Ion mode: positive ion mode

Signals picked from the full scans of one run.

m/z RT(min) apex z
575.499 7.46 3.1e3 -
563.349 7.46 2.9e3 1
411.771 7.46 2.7e3 -
385.167 7.46 1.7e4 1
373.210 7.46 1.6e4 1
311.236 7.46 1.4e4 1
435.181 7.46 4.0e3 -
547.491 7.46 4.0e3 -
471.329 7.46 3.9e3 -
293.225 7.46 3.4e3 -
247.167 7.46 3.1e3 -
744.580 7.47 6.5e3 -
351.220 7.47 5.6e3 -
506.493 7.47 4.2e3 1
400.302 7.47 3.7e3 -
518.358 7.47 3.6e3 -
427.307 7.47 5.5e3 -
480.343 7.47 4.3e3 -
482.404 7.48 4.0e3 -
411.765 7.48 2.6e3 -
359.237 7.48 3.5e3 -
695.392 7.48 2.8e3 1
679.416 7.49 7.3e3 1
378.297 7.49 5.6e3 -
754.539 7.49 2.8e3 -
229.139 7.50 7.3e3 -
516.391 7.50 3.8e3 -
163.098 7.50 2.9e3 -
189.112 7.50 2.6e3 -
343.286 7.50 1.0e4 -
472.364 7.50 5.3e3 -
362.235 7.50 3.3e3 -
547.485 7.50 2.8e3 -
332.332 7.51 1.4e4 -
241.885 7.51 1.0e4 -
151.033 7.51 8.5e3 -
319.196 7.51 8.1e3 -
310.310 7.51 7.8e3 -
77.038 7.51 6.1e3 -
382.317 7.51 5.7e3 -
453.160 7.51 3.2e3 -
149.082 7.51 5.2e3 -
802.519 7.51 3.6e3 -
515.360 7.51 3.0e3 -
236.070 7.51 2.9e3 -
451.106 7.51 2.6e3 -
627.534 7.52 1.1e4 1
603.533 7.52 8.6e3 -
606.561 7.52 3.1e3 -
846.538 7.52 2.7e3 -
220.026 7.52 2.6e3 -
909.545 7.52 3.9e3 1
798.536 7.52 3.5e3 -
796.518 7.52 3.2e3 -
230.138 7.52 2.7e3 -
91.007 7.52 2.6e3 -
343.788 7.53 5.2e3 -
732.558 7.53 4.2e3 -
385.348 7.53 2.6e3 -
311.151 7.54 1.4e4 1
352.178 7.54 1.4e4 -
354.174 7.54 6.1e3 -
334.204 7.54 4.9e3 -
293.177 7.54 4.8e3 -
318.224 7.54 4.7e3 -
423.771 7.54 3.1e3 2
350.178 7.54 2.6e3 -
411.767 7.54 2.6e3 -
219.210 7.54 1.6e4 1
238.222 7.54 7.9e3 -
255.232 7.54 6.6e3 -
318.228 7.54 4.6e3 -
732.548 7.54 4.6e3 -
359.240 7.54 4.1e3 -
605.546 7.55 8.0e3 1
218.148 7.55 3.1e3 -
466.331 7.55 3.0e3 -
735.671 7.55 1.4e4 -
804.398 7.55 5.7e3 1
755.492 7.55 3.2e3 -
510.452 7.56 1.5e4 1
455.180 7.56 1.4e4 1
368.198 7.56 1.3e4 2
159.075 7.56 9.1e3 -
721.185 7.56 7.8e3 -
796.547 7.56 6.8e3 -
714.737 7.56 6.5e3 -
473.416 7.56 5.1e3 -
742.780 7.56 5.1e3 -
753.362 7.56 4.6e3 1
378.183 7.56 4.5e3 2
529.252 7.56 3.8e3 -
360.211 7.56 3.6e3 2
377.184 7.56 9.4e3 2
325.136 7.56 4.5e3 -
633.518 7.57 4.4e3 1
755.364 7.57 2.5e3 -
411.180 7.58 6.2e3 1
670.421 7.58 4.6e3 1
135.116 7.58 3.4e3 -
601.517 7.58 3.3e3 1
177.163 7.58 3.2e3 -
209.154 7.58 2.6e3 -
249.185 7.58 2.6e3 -
327.216 7.58 1.5e4 1
733.382 7.58 1.3e4 1
235.169 7.58 1.2e4 -
259.166 7.58 1.1e4 -
410.471 7.58 7.1e3 1
740.485 7.58 5.0e3 -
465.235 7.58 4.8e3 -
850.547 7.58 4.6e3 -
745.483 7.58 4.5e3 -
417.202 7.58 4.0e3 -
128.061 7.58 3.9e3 -
873.540 7.58 3.8e3 1
203.178 7.58 3.6e3 -
115.053 7.58 3.4e3 -
730.530 7.58 3.1e3 -
131.084 7.58 3.1e3 -
121.100 7.58 2.7e3 -
91.054 7.58 2.7e3 -
207.136 7.59 7.7e3 -
687.388 7.59 7.0e3 1
731.601 7.59 4.1e3 -
245.224 7.59 3.9e3 -
358.153 7.59 3.2e3 -
848.541 7.59 2.9e3 -
359.164 7.59 1.3e4 1
744.583 7.59 1.2e4 -
261.130 7.59 6.5e3 -
835.602 7.59 3.4e3 1
429.150 7.59 2.9e3 -
480.344 7.60 1.1e4 1
752.533 7.60 6.7e3 -
747.597 7.60 3.1e3 -
247.167 7.60 3.1e3 -
623.408 7.60 2.6e3 -
605.549 7.61 8.2e3 -
502.333 7.61 4.0e3 -
313.272 7.61 8.4e3 1
283.282 7.61 6.3e3 -
229.142 7.61 5.9e3 -
730.541 7.61 3.6e3 -
341.302 7.61 2.9e3 -
425.288 7.62 1.4e4 -
171.141 7.62 2.7e3 -
426.298 7.62 2.8e3 -
516.389 7.63 3.4e3 -
411.265 7.63 3.4e3 2
111.091 7.63 3.2e3 -
284.292 7.63 2.7e3 -
428.334 7.63 6.5e3 -
752.522 7.63 6.1e3 -
166.104 7.64 4.2e3 -
384.303 7.64 3.6e3 -
460.272 7.64 3.2e3 -
165.112 7.64 2.9e3 -
343.286 7.65 1.2e4 -
182.961 7.65 4.2e3 -
384.311 7.65 3.0e3 -
230.138 7.65 2.8e3 -
546.484 7.65 9.8e3 1
427.304 7.65 5.7e3 -
730.528 7.65 3.4e3 -
247.167 7.65 3.3e3 -
905.490 7.65 3.2e3 -
747.606 7.65 3.1e3 -
220.023 7.65 2.8e3 -
387.181 7.66 1.0e4 1
489.361 7.66 6.8e3 -
369.209 7.66 6.0e3 -
506.357 7.66 3.8e3 -
915.548 7.66 3.6e3 -
174.126 7.66 3.6e3 -
388.181 7.66 2.6e3 -
734.567 7.66 2.6e3 -
375.226 7.66 1.0e4 -
284.910 7.66 3.4e3 -
343.787 7.67 5.6e3 -
731.603 7.67 3.9e3 -
362.245 7.67 3.2e3 -
575.503 7.68 3.3e3 -
119.085 7.68 3.0e3 -
898.551 7.68 6.8e3 1
175.146 7.68 6.8e3 -
639.390 7.68 6.5e3 1
577.519 7.68 5.7e3 1
835.661 7.68 5.3e3 -
723.496 7.68 5.0e3 -
376.318 7.68 5.0e3 1
147.116 7.68 4.7e3 -
816.588 7.68 4.5e3 -
163.147 7.68 4.2e3 -
599.503 7.68 3.8e3 1
855.571 7.68 3.8e3 -
641.377 7.68 3.6e3 -
601.512 7.68 3.6e3 -
303.215 7.68 3.6e3 -
629.546 7.68 3.5e3 -
